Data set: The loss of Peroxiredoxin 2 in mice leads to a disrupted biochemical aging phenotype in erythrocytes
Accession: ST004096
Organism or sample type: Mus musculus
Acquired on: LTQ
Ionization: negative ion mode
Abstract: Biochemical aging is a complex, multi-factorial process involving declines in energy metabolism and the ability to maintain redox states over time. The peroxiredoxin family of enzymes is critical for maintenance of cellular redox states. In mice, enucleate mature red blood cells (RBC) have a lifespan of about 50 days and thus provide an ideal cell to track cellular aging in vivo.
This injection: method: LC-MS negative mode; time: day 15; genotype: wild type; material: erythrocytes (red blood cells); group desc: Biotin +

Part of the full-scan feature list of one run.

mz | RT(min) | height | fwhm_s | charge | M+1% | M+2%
765.5 | 5.48 | 1.9e4 | 7 | - | - | -
522.3 | 5.48 | 1.8e4 | 3 | 1 | 46 | -
305.3 | 5.49 | 8.5e4 | 2 | - | - | -
446.4 | 5.49 | 5.7e4 | 16 | - | - | -
859.5 | 5.49 | 3.2e4 | 6 | 1 | 62 | -
542.2 | 5.49 | 2.8e4 | 2 | 1 | 23 | 21
135.1 | 5.49 | 1.8e4 | 15 | - | - | -
541.3 | 5.49 | 1.7e4 | 3 | - | - | -
601.0 | 5.49 | 1.6e4 | 2 | - | - | -
255.3 | 5.49 | 9.9e6 | 2 | 1 | 17 | 1
473.4 | 5.49 | 1.5e6 | 2 | 1 | 28 | 7
512.0 | 5.49 | 2.0e5 | 2 | 1 | 18 | -
533.7 | 5.49 | 5.5e4 | 2 | - | - | -
402.4 | 5.49 | 3.2e4 | 2 | - | - | -
468.7 | 5.49 | 2.9e4 | 1 | - | - | -
302.2 | 5.49 | 2.2e4 | 2 | - | - | -
534.7 | 5.50 | 2.3e5 | 2 | 1 | 26 | 9
316.5 | 5.50 | 2.0e4 | 3 | - | - | -
818.2 | 5.50 | 1.6e4 | 7 | - | - | -
232.3 | 5.51 | 9.9e4 | 2 | 1 | 20 | 5
830.3 | 5.51 | 2.6e5 | 5 | 1 | 66 | -
439.2 | 5.51 | 3.5e4 | 2 | - | - | -
559.5 | 5.51 | 2.9e4 | 8 | - | - | -
423.0 | 5.51 | 1.9e4 | 3 | 1 | 44 | -
440.3 | 5.51 | 1.7e4 | 1 | - | - | -
719.6 | 5.51 | 1.6e4 | 6 | - | - | -
243.3 | 5.52 | 1.7e4 | 2 | - | - | -
460.6 | 5.52 | 1.5e4 | 4 | - | - | -
562.7 | 5.52 | 1.3e4 | 2 | - | - | -
396.5 | 5.52 | 1.3e4 | 3 | - | - | -
281.3 | 5.52 | 1.3e6 | 1 | 1 | 18 | -
445.4 | 5.52 | 1.1e5 | 15 | - | - | -
886.1 | 5.52 | 1.5e4 | 8 | - | - | -
351.3 | 5.53 | 2.0e5 | 3 | 1 | 27 | 6
809.4 | 5.53 | 6.0e4 | 6 | 1 | 57 | -
297.3 | 5.53 | 5.0e4 | 3 | - | - | -
298.4 | 5.53 | 1.8e4 | 3 | - | - | -
269.3 | 5.54 | 3.4e5 | 1 | 1 | 17 | 4
331.3 | 5.54 | 1.7e5 | 7 | 1 | 26 | 12
246.2 | 5.54 | 3.2e4 | 2 | - | - | -
